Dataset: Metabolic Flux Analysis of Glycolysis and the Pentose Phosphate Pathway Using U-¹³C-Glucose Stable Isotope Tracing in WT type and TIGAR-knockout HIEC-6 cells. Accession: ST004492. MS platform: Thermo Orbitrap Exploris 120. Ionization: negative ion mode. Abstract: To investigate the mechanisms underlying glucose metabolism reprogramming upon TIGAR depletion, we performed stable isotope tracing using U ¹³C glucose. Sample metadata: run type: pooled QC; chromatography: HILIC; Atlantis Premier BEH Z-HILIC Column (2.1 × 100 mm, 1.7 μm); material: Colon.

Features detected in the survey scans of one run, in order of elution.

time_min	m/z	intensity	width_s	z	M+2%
3.48	250.9759	2.8e5	4	-	-
3.48	838.6723	2.6e5	4	-	-
3.48	157.0394	2.1e5	2	-	-
3.48	874.0081	1.6e5	7	-	-
3.48	187.0975	1.4e5	5	-	-
3.48	142.9729	3.5e5	10	-	-
3.48	145.0506	2.5e5	9	-	-
3.48	197.9731	2.4e5	9	-	-
3.48	72.9431	2.3e5	11	-	-
3.48	105.0193	1.9e5	9	-	-
3.48	132.0487	1.7e5	4	-	-
3.49	100.9259	7.3e5	5	-	-
3.49	227.9604	6.5e5	4	-	-
3.49	132.8864	3.4e5	9	-	-
3.49	97.9313	3.2e5	6	-	-
3.49	945.0095	2.6e5	3	-	-
3.49	209.9499	2.2e5	2	-	-
3.49	872.0110	1.8e5	6	-	-
3.49	166.8443	1.8e5	3	-	-
3.49	980.0146	1.4e5	7	-	-
3.50	82.9541	7.6e5	8	-	-
3.50	282.0333	4.9e5	6	-	-
3.50	198.9542	4.7e5	5	-	-
3.50	80.9651	2.5e5	5	-	-
3.50	164.8475	2.4e5	6	-	-
3.50	320.0079	1.9e5	5	-	-
3.50	82.0298	1.9e5	2	-	-
3.50	144.9700	1.7e5	6	-	-
3.50	158.0822	1.6e5	11	-	-
3.51	321.0034	4.6e5	5	-	-
3.51	87.9726	3.0e5	6	-	-
3.51	240.0513	2.8e5	8	-	-
3.51	981.3441	1.7e5	2	-	-
3.51	837.0059	1.5e5	8	-	-
3.51	199.0723	6.7e5	3	-	-
3.51	118.9925	4.8e5	11	-	-
3.51	366.1087	4.2e5	6	-	-
3.51	96.9696	4.1e5	8	-	-
3.51	836.6741	2.6e5	9	-	-
3.51	126.0309	2.5e5	12	-	-
3.51	99.0087	2.4e5	3	-	-
3.51	130.0508	2.0e5	7	-	-
3.51	100.0404	1.9e5	6	-	-
3.51	88.0040	1.7e5	5	-	-
3.52	116.0353	8.8e5	4	-	-
3.52	121.0156	3.7e5	4	-	-
3.52	318.0101	3.4e5	5	-	-
3.52	244.0938	3.1e5	5	-	-
3.52	128.8714	1.7e5	3	-	-
3.53	114.9493	8.7e5	6	-	-
3.53	74.0247	6.5e5	5	-	-
3.53	98.0247	4.2e5	7	-	-
3.53	156.9446	3.5e5	5	-	-
3.53	258.9210	3.3e5	2	-	-
3.53	96.9221	3.2e5	5	-	-
3.53	205.0525	2.0e5	5	-	-
3.53	131.0455	1.8e5	5	-	-
3.53	230.8011	1.5e5	7	-	-
3.54	178.8589	5.3e5	6	-	-
3.54	302.0517	5.0e5	7	-	-
3.54	142.0509	4.4e5	10	-	-
3.54	265.0193	3.7e5	5	-	-
3.54	275.0173	3.6e5	7	-	-
3.54	182.8566	3.1e5	7	-	-
3.54	176.8953	1.2e5	2	-	-
3.54	177.8600	5.0e5	7	-	-
3.54	203.0739	5.0e5	7	-	-
3.54	96.0203	4.1e5	3	-	-
3.54	276.9316	4.0e5	3	-	-
3.54	195.9058	3.7e5	4	-	-
3.54	78.9590	3.5e5	9	-	-
3.54	164.0717	3.4e5	11	-	-
3.54	176.8588	3.2e5	4	-	-
3.54	88.0403	3.2e5	6	-	-
3.54	182.8616	3.1e5	5	-	-
3.54	84.9511	2.8e5	9	-	-
3.54	218.8522	1.9e5	3	-	-
3.54	288.9790	1.7e5	4	-	-
3.54	159.0424	1.6e5	4	-	-
3.55	138.8901	9.6e5	5	-	-
3.55	278.9812	8.4e5	4	-	-
3.55	170.8330	8.3e5	7	-	-
3.55	180.8597	7.2e5	5	-	-
3.55	172.8298	6.1e5	5	-	-
3.55	84.9906	5.8e5	5	-	-
3.55	160.0376	4.7e5	10	-	-
3.55	174.8609	4.0e5	6	-	-
3.55	80.0016	3.8e5	4	-	-
3.55	118.8998	3.1e5	5	-	-
3.55	146.0346	2.9e5	4	-	-
3.55	238.9128	2.5e5	7	-	-
3.55	179.8603	2.5e5	7	-	-
3.55	104.0128	1.9e5	4	-	-
3.55	607.0405	1.7e5	7	-	-
3.55	328.9677	1.7e5	2	-	-
3.56	217.8538	8.0e5	3	-	-
3.56	482.5592	5.6e5	2	-	-
3.56	160.9355	4.7e5	3	-	-
3.56	214.8592	3.0e5	6	-	-
3.56	262.7588	2.6e5	3	-	-
3.56	990.1046	2.4e5	2	-	-
3.56	342.9120	1.9e5	3	-	-
3.56	784.2802	1.8e5	2	-	-
3.56	562.4829	1.4e5	2	-	-
3.56	253.2173	1.4e5	6	-	-
3.56	334.6941	1.1e6	2	-	-
3.56	332.6967	9.8e5	2	-	-
3.56	1004.0815	8.7e5	2	-	-
3.56	195.8108	8.1e5	7	-	-
3.56	706.3538	7.3e5	2	-	-
3.56	260.7614	7.2e5	3	-	-
3.56	632.4215	6.6e5	2	-	-
3.56	112.9225	6.4e5	8	-	-
3.56	1002.0844	6.0e5	2	-	-
3.56	704.3562	6.0e5	2	-	-
3.56	558.4888	5.9e5	2	-	-
3.56	630.4239	5.9e5	2	-	-
3.56	330.6996	5.8e5	2	-	-
3.56	112.8960	5.2e5	3	-	-
3.56	480.5618	5.0e5	2	-	-
3.56	556.4918	4.8e5	2	-	-
3.56	554.4942	4.6e5	2	-	-
3.56	708.3518	4.6e5	2	-	-
3.56	336.6912	4.2e5	2	-	-
3.56	702.3595	4.1e5	2	-	-
3.56	484.5564	3.9e5	2	-	-
3.56	634.4185	3.7e5	2	-	-
3.56	408.6267	3.3e5	2	-	-
3.56	1000.0878	3.2e5	2	-	-
3.56	782.2831	3.1e5	2	-	-
3.56	560.4856	2.9e5	2	-	-
3.56	406.6291	2.9e5	2	-	-
3.56	154.8687	2.7e5	4	-	-
3.56	200.8059	2.6e5	3	-	-
3.56	778.2897	2.5e5	2	-	-
3.56	614.4506	1.4e5	2	-	-
3.57	130.0873	1.0e6	16	-	-
3.57	256.7670	8.3e5	2	-	-
3.57	159.9392	6.6e5	7	-	-
3.57	780.2864	4.3e5	2	-	-
3.57	281.2485	3.3e5	31	-	-
3.57	114.0560	3.2e5	14	-	-
3.57	114.9205	2.8e5	15	-	-
3.57	198.8090	2.5e5	2	-	-
3.57	189.8818	1.6e5	6	-	-
3.58	116.0717	7.0e5	14	-	-
3.58	117.9287	6.3e5	5	-	-
3.58	210.9313	3.2e5	6	-	-
3.58	144.0314	3.2e5	9	-	-
3.58	118.0159	3.2e5	3	-	-
3.58	98.9490	2.8e5	7	-	-
3.58	213.9262	2.5e5	7	-	-
3.58	212.9275	2.3e5	8	-	-
3.58	187.8847	2.1e5	3	-	-
3.58	173.0567	2.1e5	2	-	-
3.58	227.0739	1.2e5	4	-	-
3.58	211.9291	7.3e5	6	-	-
3.58	87.0087	6.0e5	4	-	-
3.58	92.0344	6.0e5	10	-	-
3.58	283.2642	5.5e5	30	-	-
3.58	85.0043	4.9e5	6	-	-
3.58	102.0196	3.8e5	9	-	-
3.58	156.9123	3.5e5	15	-	-
3.58	282.8086	2.8e5	2	-	-
3.58	280.8114	2.4e5	2	-	-
3.58	380.7860	2.4e5	1	-	-
3.58	378.7883	1.9e5	1	-	-
3.58	167.9393	1.8e5	2	-	-
3.58	650.6712	1.6e5	1	-	-
3.59	304.8558	4.5e5	2	-	-
3.59	404.8303	3.6e5	3	-	-
3.59	306.8533	3.2e5	3	-	-
3.59	402.8329	3.1e5	3	-	-
3.59	502.8076	2.4e5	3	-	-
3.59	500.8099	2.4e5	2	-	-
3.59	99.0087	1.8e5	3	-	-
3.59	772.6935	1.5e5	2	-	-
3.59	574.7422	1.3e5	1	-	-
3.59	308.8509	1.2e5	2	-	-
3.60	230.9234	4.9e5	4	-	-
3.60	796.7387	2.9e5	3	-	-
3.60	598.7871	2.8e5	3	-	-
3.60	600.7843	2.8e5	2	-	-
3.60	698.7613	2.5e5	3	-	-
3.60	794.7406	2.3e5	3	-	-
3.60	696.7642	2.0e5	3	-	-
3.60	407.8832	1.6e5	4	-	-
3.60	798.7372	1.6e5	2	-	-
3.60	892.7170	1.5e5	4	-	-
3.60	602.7820	1.5e5	2	-	-
3.60	505.8605	1.3e5	5	-	-
3.60	896.7131	1.3e5	3	-	-
3.60	309.9063	1.2e5	3	-	-
3.60	836.6731	1.2e5	6	-	-
3.61	333.9505	7.9e5	10	-	-
3.61	622.8313	7.0e5	3	1	76
3.61	524.8544	6.7e5	4	1	71
3.61	232.9208	2.6e5	3	-	-
3.61	762.7410	2.2e5	7	-	-
3.61	662.7663	2.1e5	10	-	-
3.61	332.8958	2.0e5	4	-	-
3.61	822.7820	1.9e5	3	-	-
3.61	430.8725	1.6e5	3	-	-
3.61	894.7155	1.6e5	3	-	-
3.61	626.8272	1.5e5	4	-	-
3.61	334.9483	1.5e5	10	-	-
3.61	528.8504	1.3e5	3	-	-
3.61	93.0206	1.0e6	2	-	-
3.61	529.9047	7.4e5	4	1	25
3.61	108.9019	4.5e5	3	-	-
3.61	238.9939	4.3e5	4	-	-
3.61	145.0268	3.7e5	4	-	-
3.61	160.0377	3.4e5	2	-	-
3.61	135.0424	2.9e5	2	-	-
3.61	760.7432	2.3e5	9	-	-
3.61	940.8062	2.3e5	4	-	-
3.61	310.9343	2.1e5	3	-	-
3.61	664.7644	1.8e5	10	-	-
3.61	142.9752	1.7e5	3	-	-
3.61	1016.7365	1.6e5	4	-	-
3.61	728.8792	1.6e5	4	-	-
3.61	724.8046	1.4e5	4	-	-
3.61	958.6955	1.3e5	6	-	-
3.61	564.7895	1.3e5	11	-	-
3.61	356.9408	1.3e5	3	-	-
3.61	552.8954	1.3e5	3	-	-
3.62	744.8530	1.0e6	3	1	56
3.62	431.9276	9.3e5	5	1	17
3.62	842.8295	4.9e5	4	1	67
3.62	720.8082	4.8e5	3	1	88
3.62	818.7852	4.3e5	3	1	91
3.62	434.9477	4.0e5	4	-	-
3.62	332.9529	3.7e5	5	-	-
3.62	528.9065	3.2e5	3	-	-
3.62	916.7617	2.8e5	3	1	89
3.62	430.9297	2.4e5	4	-	-
3.62	630.9024	2.2e5	4	-	-
3.62	860.7181	2.0e5	9	-	-
3.62	650.8734	2.0e5	3	-	-
3.62	858.7205	1.9e5	9	-	-
3.62	408.9112	1.9e5	4	-	-
3.62	942.8051	1.7e5	3	-	-
3.62	454.9175	1.6e5	3	-	-
3.62	627.8816	1.5e5	3	1	-
3.62	338.9687	1.2e5	3	-	-
3.62	748.8503	1.2e5	3	-	-
3.62	606.8613	1.2e5	9	-	-
3.63	532.9250	2.5e5	4	-	-
3.63	187.0014	1.3e5	10	-	-
3.64	73.0295	5.5e5	5	-	-
3.64	118.0159	2.0e5	3	-	-
3.65	125.0244	2.2e5	7	-	-
3.65	134.8946	1.9e5	4	-	-
3.65	203.0561	1.7e5	5	-	-
3.65	72.9931	1.5e5	8	-	-
3.66	143.0349	8.1e5	6	1	-
3.66	131.0350	6.4e5	6	1	-
3.66	87.0087	5.9e5	5	-	-
3.66	367.1051	5.2e5	3	1	-
3.66	75.0087	4.4e5	11	-	-
3.66	83.0138	4.2e5	5	-	-
3.66	95.0138	4.2e5	7	-	-
3.66	177.0404	3.6e5	3	-	-
3.66	149.0455	2.7e5	6	-	-
3.66	118.0412	2.3e5	6	-	-
3.66	97.0295	2.1e5	7	-	-
3.66	383.0651	2.0e5	3	-	-
3.66	359.1194	1.8e5	5	-	-
3.66	233.0666	1.7e5	3	-	-
3.66	185.0762	1.4e5	5	-	-
3.66	105.0378	1.4e5	6	-	-
3.66	366.1089	1.3e5	3	-	-
3.66	263.0592	3.5e5	6	1	-
3.66	160.0376	3.3e5	3	-	-
3.66	212.0234	2.9e5	3	-	-
3.66	129.0193	2.5e5	7	-	-
3.66	307.0841	2.2e5	4	-	-
3.66	96.0203	2.2e5	1	-	-
3.66	244.0937	2.2e5	2	-	-
3.66	133.0267	1.6e5	3	-	-
3.66	239.0772	1.5e5	7	-	-
3.68	281.0698	1.2e5	7	-	-
3.70	73.0295	6.2e5	5	1	-
3.70	93.0206	9.4e5	2	-	-
3.70	744.8527	7.1e5	4	1	-
3.70	648.8744	5.7e5	4	-	-
3.70	145.0268	3.7e5	2	-	-
3.70	842.8294	3.4e5	4	-	-
3.70	135.0424	2.8e5	2	-	-
3.70	80.0016	2.4e5	9	-	-
3.70	146.0346	2.4e5	3	-	-
3.70	647.8793	2.3e5	4	-	-
3.70	144.0314	2.2e5	5	-	-
3.70	187.0723	1.3e5	3	-	-
3.70	156.9994	1.2e5	5	-	-
3.70	942.8052	1.2e5	3	-	-
3.71	353.9481	4.9e5	4	-	-
3.71	451.9252	3.5e5	4	-	-
3.71	882.7649	3.5e5	5	-	-
3.71	99.0087	3.3e5	7	-	-
3.71	844.8279	2.3e5	3	-	-
3.71	940.8065	1.8e5	3	-	-
3.71	506.8881	1.8e5	9	-	-
3.71	158.9950	1.3e5	5	-	-
3.72	686.8107	5.7e5	9	-	-
3.72	784.7878	4.6e5	9	1	71
3.72	688.8092	3.3e5	9	-	-
3.72	884.7641	2.9e5	5	1	31
3.72	980.7421	1.8e5	5	1	90
3.72	187.1088	1.4e5	5	-	-
3.73	336.9709	6.4e5	5	1	-
3.73	588.8338	4.1e5	9	-	-
3.73	590.8319	2.0e5	9	-	-
3.73	604.8652	1.6e5	10	-	-
3.73	93.0206	1.0e6	2	-	-
3.73	201.0254	4.2e5	26	1	-
3.73	119.0169	3.6e5	3	-	-
3.73	145.0268	3.5e5	2	-	-
3.73	161.0217	2.7e5	2	-	-
3.73	192.0335	2.6e5	4	-	-
3.73	160.0376	2.5e5	2	-	-
3.73	96.0203	2.0e5	2	-	-
3.73	133.0268	2.0e5	5	-	-
3.73	121.0157	2.0e5	2	-	-
3.73	118.0159	1.9e5	2	-	-
3.73	250.9758	1.4e5	4	-	-
3.74	85.0295	9.9e5	3	-	-
3.74	118.0510	3.1e5	9	-	-
3.74	253.1445	2.2e5	8	1	-
3.74	490.8570	1.3e5	6	-	-
3.74	768.8144	1.2e5	4	-	-
3.75	221.0306	8.3e5	2	-	-
3.75	223.0283	7.0e5	17	-	-
3.75	85.0043	5.3e5	10	-	-
3.75	208.1190	4.2e5	2	-	-
3.75	98.9490	3.8e5	2	-	-
3.75	74.0248	2.2e5	11	-	-
3.75	293.1759	1.4e5	10	-	-
3.75	261.9786	1.3e5	6	-	-
3.76	83.0250	2.1e5	10	-	-
3.76	239.0596	1.6e5	15	-	-
3.76	270.1348	1.2e5	12	-	-
3.76	134.0472	2.6e5	32	-	-
3.76	70.9835	1.8e5	4	-	-
3.76	298.1295	1.6e5	7	-	-
3.77	148.0074	5.6e5	4	1	-
3.77	98.9490	4.7e5	8	-	-
3.77	86.0069	2.0e5	4	-	-
3.78	116.9724	2.9e5	3	-	-
3.78	100.9461	1.5e5	9	-	-
3.79	154.9474	2.0e5	7	-	-
3.79	159.9653	1.9e5	9	-	-
3.79	172.9579	1.3e5	7	-	-
3.80	117.9287	3.2e5	2	-	-
3.80	236.9529	2.5e5	6	-	-
3.82	116.0717	3.0e5	6	-	-
3.83	217.0030	8.0e5	27	-	-
3.83	317.9766	1.3e5	9	-	-
3.83	117.9286	3.8e5	3	-	-
3.83	218.9582	2.6e5	19	-	-
3.84	118.9695	1.6e5	7	-	-
3.84	192.9113	1.2e5	5	-	-
3.85	116.9725	5.4e5	5	-	-
3.85	195.9058	3.0e5	6	1	-
3.85	92.9280	2.1e5	4	-	-
3.85	187.8847	1.4e5	5	-	-
3.85	143.9914	1.3e5	5	-	-
3.85	119.9470	1.2e5	4	-	-
3.86	94.9250	1.4e5	6	-	-
3.86	176.8952	1.4e5	5	-	-
3.86	212.9273	1.2e5	9	-	-
3.87	338.0429	1.1e6	2	-	-
3.87	311.0240	1.1e6	2	-	-
3.87	313.0211	4.0e5	2	-	-
3.87	297.0469	3.6e5	1	-	-
3.87	275.0549	1.5e5	1	-	-
3.87	174.8286	1.5e5	2	-	-
3.88	99.9257	3.9e5	7	-	-
3.88	160.9353	3.5e5	7	-	-
3.88	452.0074	2.6e5	2	-	-
3.88	272.0540	2.2e5	2	-	-
3.89	331.9823	9.8e5	5	-	-
3.89	84.9906	5.1e5	5	-	-
3.89	190.8591	4.5e5	2	-	-
3.89	161.0217	4.0e5	5	-	-
3.89	104.0128	1.8e5	2	-	-
3.89	451.0094	1.8e5	2	-	-
3.89	789.2005	7.7e5	4	-	-
3.89	1027.2985	3.6e5	3	-	-
3.89	355.0281	3.5e5	5	-	-
3.89	209.1547	3.4e5	13	-	-
3.89	572.0787	3.3e5	4	-	-
3.89	478.1804	2.0e5	5	-	-
3.89	156.9446	1.9e5	8	-	-
3.90	773.2011	8.9e5	3	-	-
3.90	160.0376	5.6e5	2	-	-
3.90	751.2416	4.3e5	3	-	-
3.90	121.0156	3.9e5	3	-	-
3.90	80.0016	3.9e5	2	-	-
3.90	242.0433	3.8e5	3	-	-
